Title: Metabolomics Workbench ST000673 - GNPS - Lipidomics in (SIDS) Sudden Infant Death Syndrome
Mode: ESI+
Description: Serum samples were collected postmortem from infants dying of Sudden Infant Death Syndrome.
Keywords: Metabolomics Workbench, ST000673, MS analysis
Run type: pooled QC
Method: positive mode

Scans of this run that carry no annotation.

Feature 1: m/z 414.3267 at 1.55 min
397.299	100
271.152	74
397.203	30
294.183	29
354.204	22
361.310	12
165.090	11
121.064	11
88.113	9
317.306	9
209.115	8
293.172	7
71.088	7
133.085	6
133.066	5
119.086	5
379.316	4

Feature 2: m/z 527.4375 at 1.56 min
527.445	100
502.345	27
510.317	25
184.074	24
510.401	23
497.779	21
104.109	19
59.062	18
484.253	16
478.326	13
486.301	11
342.187	10
468.270	10
502.309	10
341.181	9
460.255	7
455.197	6
133.081	6
496.351	6
491.314	6
162.944	5
327.294	4

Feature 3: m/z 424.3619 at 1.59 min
239.148	100
407.336	48
133.085	23
89.061	14
407.256	12
177.109	5

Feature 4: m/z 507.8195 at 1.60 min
496.339	100
497.343	85
507.826	45
184.073	39
459.247	38
460.253	29
478.329	19
104.106	15
313.274	11
479.332	8
314.279	7
185.076	5
490.324	4
463.285	4
105.113	4

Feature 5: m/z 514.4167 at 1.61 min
514.420	100
329.208	20
497.396	13
328.206	12
443.392	6
133.086	6
327.202	6
89.062	4
479.418	3
178.114	3
414.757	3
425.373	2
177.113	2
461.392	2
406.249	2
135.091	2
179.115	2
285.173	1
415.208	1
100.112	1
134.089	1
90.063	1

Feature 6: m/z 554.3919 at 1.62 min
496.339	100
184.073	14
554.394	12
478.329	8

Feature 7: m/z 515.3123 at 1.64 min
515.313	100
478.329	13
104.108	9
485.775	6
313.273	4
431.187	4
478.256	2
475.215	2
162.946	2
419.185	2
419.254	1
240.100	1
184.071	1
486.279	1
316.951	1
295.197	1
86.098	1
476.765	1
359.180	1
479.334	1
329.200	1
375.157	1

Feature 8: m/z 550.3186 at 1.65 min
533.289	100
550.317	83
119.085	43
237.163	31
309.134	19
533.802	13
279.125	11
133.066	11
507.253	11
297.133	10
399.211	9
413.200	9
235.150	7
533.781	5
494.266	5

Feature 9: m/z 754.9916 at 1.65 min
518.320	100
496.338	79
754.988	21
459.245	21
519.323	9
497.344	7
184.073	7
478.330	5

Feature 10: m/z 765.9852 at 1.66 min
518.320	100
459.246	25
765.988	19
519.322	11

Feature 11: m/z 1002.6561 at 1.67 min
1002.656	100
991.673	47
496.339	14
992.669	10
518.320	9

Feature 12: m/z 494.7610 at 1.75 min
88.113	100
477.384	96
478.220	72
436.174	62
184.071	61
432.187	41
476.387	27
459.373	27
431.186	26
476.311	26
441.375	23
104.111	22
183.046	22
379.110	21
228.999	21
478.335	21
464.268	20
459.344	20
435.157	20
479.347	17
476.332	15
413.347	14

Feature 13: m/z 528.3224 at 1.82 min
469.288	100
487.200	36
104.107	14
339.287	13
425.260	8
478.326	8
504.345	6
498.782	5

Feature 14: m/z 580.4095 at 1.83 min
522.354	100
580.405	16
184.072	12
504.344	7

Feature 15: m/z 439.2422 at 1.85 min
319.195	100
439.247	41
379.217	22
135.080	5
207.103	4

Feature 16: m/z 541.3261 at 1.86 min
541.327	100
504.346	8
104.107	7
511.794	6
219.173	6
523.437	5
506.431	4
524.436	4
505.423	4
281.248	3
457.201	3
339.289	2
263.240	2
488.413	2
321.213	2
505.348	2
481.177	2
523.354	2
184.070	2
143.155	2
470.418	2
317.264	1

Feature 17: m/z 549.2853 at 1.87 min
549.284	100
532.275	34
59.064	10
184.073	8
119.085	7
437.186	4
120.091	3
263.128	2
435.163	2
185.079	2
264.132	2
519.251	2
229.004	1
398.205	1

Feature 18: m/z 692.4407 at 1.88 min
552.319	100
692.442	89
518.327	32
632.433	22
603.161	11
560.300	11
552.811	11
459.233	10
104.108	9
100.114	7
544.336	7
184.072	6
675.276	4

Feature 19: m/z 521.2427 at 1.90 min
465.181	100
503.408	50
259.015	38
504.257	29
213.050	23
184.071	15
401.194	14
409.117	10
467.394	10
448.193	10
485.399	9
391.359	8
503.331	8
314.125	8
461.212	6
195.039	6
405.379	6
185.077	5
104.108	5

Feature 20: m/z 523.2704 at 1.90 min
184.073	100
505.349	57
185.076	28
104.108	23
105.111	6
125.000	6
340.294	5

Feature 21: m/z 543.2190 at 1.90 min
487.161	100
543.220	46
484.250	10
280.997	7
483.200	7
490.443	5

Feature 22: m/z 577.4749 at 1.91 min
577.481	100
559.471	16
546.316	6
532.280	6
147.118	6
121.099	3
401.336	3
119.083	3
447.369	3
559.390	2
59.065	2
165.125	2
521.349	2
279.221	2
120.091	2
264.151	2
307.248	1
155.108	1
518.331	1
193.125	1
107.085	1
185.121	1

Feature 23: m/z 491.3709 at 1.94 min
435.169	100
229.002	42
491.372	17
183.041	15
379.106	8
165.031	8
117.011	5

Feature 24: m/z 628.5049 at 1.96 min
628.510	100
295.227	88
611.485	40
593.478	25
575.472	20
277.215	16
463.221	14
557.461	9
279.236	8
566.313	8
171.100	7
281.249	6
445.296	5
511.353	5
545.333	4
532.327	4
547.459	4
569.300	4

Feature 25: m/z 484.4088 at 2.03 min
484.409	100
285.180	29
284.179	27
467.386	22
283.176	15
89.061	7
133.085	6
104.107	4
134.089	3
178.117	3
431.348	3
449.363	3
177.111	3
135.091	2
105.111	2
90.065	2
179.118	2
185.079	2
184.073	1

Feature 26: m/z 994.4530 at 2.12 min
489.218	100
433.152	57
994.453	52
506.244	36
377.092	22
865.292	15
977.442	10
921.359	6
977.406	5

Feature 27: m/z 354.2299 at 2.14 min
295.195	100
354.233	47
312.188	7
175.133	6
336.331	5
168.977	5
313.210	5
100.116	5

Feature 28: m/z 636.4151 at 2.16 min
184.074	100
535.455	39
279.220	36
554.256	27
576.433	25
595.390	17
619.496	14
576.474	13
553.453	13
601.480	12
533.286	11
339.263	10
595.481	10
595.175	9
576.497	7
595.510	7
554.436	6
619.353	5
573.493	4
554.230	4
125.003	4

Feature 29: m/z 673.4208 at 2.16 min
460.284	100
673.413	89
143.153	85
459.278	74
553.436	24
133.084	23
177.112	19
295.197	18
613.411	18
656.492	17
296.200	15
143.117	14
297.194	13
637.441	12
613.454	12
89.061	11
371.230	9
416.252	8
134.088	8
490.355	8
328.205	7
221.139	7

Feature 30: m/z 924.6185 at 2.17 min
394.353	100
377.326	57
195.122	31
924.613	20
531.272	5

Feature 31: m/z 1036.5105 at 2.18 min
531.274	100
548.301	38
1036.517	35
506.360	10
397.204	5

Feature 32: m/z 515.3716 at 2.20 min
515.371	100
265.178	18
247.166	15
273.183	14
291.194	7
411.171	2
498.422	2
395.243	2
462.394	2
455.309	2
444.385	2
456.301	1
434.416	1
301.209	1
263.161	1
323.229	1
237.139	1
453.198	1

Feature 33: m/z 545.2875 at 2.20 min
486.267	100
545.288	69
485.283	40
104.109	14
340.294	13
527.398	13
504.303	13
510.458	10
528.341	10
492.451	10
146.981	10
487.244	10
59.062	6
485.138	6
468.153	6
444.113	6
184.078	4

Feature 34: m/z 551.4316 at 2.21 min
295.194	100
551.436	100
534.289	54
119.086	11
120.090	5
414.200	4

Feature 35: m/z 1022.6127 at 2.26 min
492.343	100
1022.605	16
546.353	12

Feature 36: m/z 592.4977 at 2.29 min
557.454	100
575.465	66
539.444	11
279.232	11
389.341	10
461.363	10
403.354	9
521.436	7
339.250	7
475.375	6
265.211	5
340.253	5

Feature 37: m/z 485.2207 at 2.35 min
485.219	100
429.158	32
305.234	12
223.050	12
321.210	8
279.112	5
327.226	5
373.096	5
365.257	5
271.207	5
324.327	4
297.122	4
335.177	3
427.387	2
365.285	2
425.200	2
215.143	2
241.064	2
243.175	2
468.375	2
205.040	1
306.236	1

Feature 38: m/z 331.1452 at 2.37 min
331.145	100
235.147	74
220.124	57
314.144	29
149.023	21
205.095	16
150.025	13
251.139	8
176.989	7
236.115	7
91.055	7
223.149	7
221.092	6
92.057	6
206.089	6
281.108	5
313.137	5
225.061	5
252.985	5
189.071	5
236.124	5
98.982	5

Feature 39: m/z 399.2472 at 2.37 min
399.249	100
299.160	17
199.072	13
364.348	7
101.096	6
321.217	5
364.313	4
310.276	4
381.313	4
338.966	3
382.368	3
358.199	3
279.216	3
143.009	2
322.224	2
199.092	2
339.177	1
83.091	1
322.213	1
227.137	1
225.089	1
382.344	1

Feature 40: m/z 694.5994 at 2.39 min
694.593	100
579.530	75
634.439	70
100.112	18
677.501	9
184.070	8
525.361	6
633.451	5
543.320	4
635.341	4
407.251	3
634.367	3

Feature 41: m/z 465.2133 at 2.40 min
235.147	100
331.146	82
220.126	35
237.165	19
223.145	17
197.075	9
119.086	8
313.137	8
281.108	8
225.066	8
447.317	7
209.127	5
293.300	5
207.122	5
361.203	4
149.051	4

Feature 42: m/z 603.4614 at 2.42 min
321.210	100
603.466	83

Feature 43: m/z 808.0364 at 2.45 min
546.352	100
808.030	25
487.277	19
547.351	6

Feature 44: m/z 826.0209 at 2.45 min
543.344	100
826.020	17
543.847	12
513.806	4
546.353	4

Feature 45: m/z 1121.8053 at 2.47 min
1121.812	100
546.352	93
547.355	70
524.370	21
525.372	19
487.279	6
526.376	4

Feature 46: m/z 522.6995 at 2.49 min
505.417	100
184.074	98
88.113	45
506.351	29
104.109	19
504.410	14
460.223	14
459.221	14
504.432	5

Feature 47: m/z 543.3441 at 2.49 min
543.343	100
506.360	11
513.805	5
104.108	5
459.219	4
341.306	4
506.301	2
541.612	2
240.100	1
162.946	1
316.946	1
447.210	1
507.341	1
503.255	1
86.100	1
184.076	1
323.225	1
503.239	1
504.796	1
472.422	1
260.926	1
447.294	1

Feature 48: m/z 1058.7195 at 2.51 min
1058.715	100
1047.725	23
524.370	10
546.349	6
1048.741	3
525.373	2
526.378	2
538.380	1
797.032	1

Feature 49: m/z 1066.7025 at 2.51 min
1066.703	100
546.348	14
524.366	2
637.305	2
805.024	2
547.354	2
428.375	1
548.362	1
538.381	1
429.374	1
430.366	1
525.374	1
487.280	1
1043.623	1
548.330	1
543.341	1
1043.658	1

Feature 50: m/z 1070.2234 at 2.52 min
546.350	100
547.355	51
1070.213	50
487.276	23
488.277	7

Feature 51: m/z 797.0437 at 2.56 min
737.277	100
546.352	67
524.372	43
637.302	25
659.284	14
736.286	13
487.284	11
654.338	9
654.310	6
184.071	6
735.291	6
524.351	5
104.107	5
638.302	4
736.262	4

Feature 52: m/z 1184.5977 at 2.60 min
531.274	100
1184.599	43
548.301	13
637.305	7
397.201	5

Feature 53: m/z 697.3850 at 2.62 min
637.304	100
581.240	33
525.181	7

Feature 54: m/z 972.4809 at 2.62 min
637.303	100
654.331	34
972.478	24
581.241	16
638.308	13
655.335	5

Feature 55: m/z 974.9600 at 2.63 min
637.303	100
659.285	72
974.957	69
654.330	20
638.307	17
581.239	15
660.289	7
639.312	6

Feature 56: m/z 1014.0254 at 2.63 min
637.305	100
736.409	82
1014.017	57
737.412	57
638.306	39
975.427	28
654.336	13
581.245	12
655.332	11
659.283	9
639.303	7
660.291	6
975.923	5
654.310	5
100.112	5
974.929	5
738.427	4

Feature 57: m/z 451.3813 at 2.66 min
309.212	100
391.216	72
369.242	15
369.218	15
433.384	15
415.359	14
433.366	9
331.235	9
369.286	7
133.087	4
169.089	4

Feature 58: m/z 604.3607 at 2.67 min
604.361	100
531.276	18
74.099	15
546.353	14
324.277	5
411.173	4
546.368	4
323.278	4
487.296	3
397.208	3
119.082	3
263.131	2
487.276	2
587.462	1
569.464	1
487.257	1
263.118	1
324.290	1
323.259	1
307.116	1

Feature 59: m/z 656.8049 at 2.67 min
639.311	100
637.302	97
640.313	85
581.242	37
583.250	35
656.809	23
584.252	20
654.326	12
525.181	10
638.311	9
527.184	9
582.252	5
582.228	5
616.181	5
526.180	5
528.199	4

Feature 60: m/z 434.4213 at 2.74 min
88.113	100
434.416	73
417.334	11
417.230	10
378.095	10
301.270	7
349.215	7
417.207	7
283.254	5
381.307	5
417.316	5
417.373	5
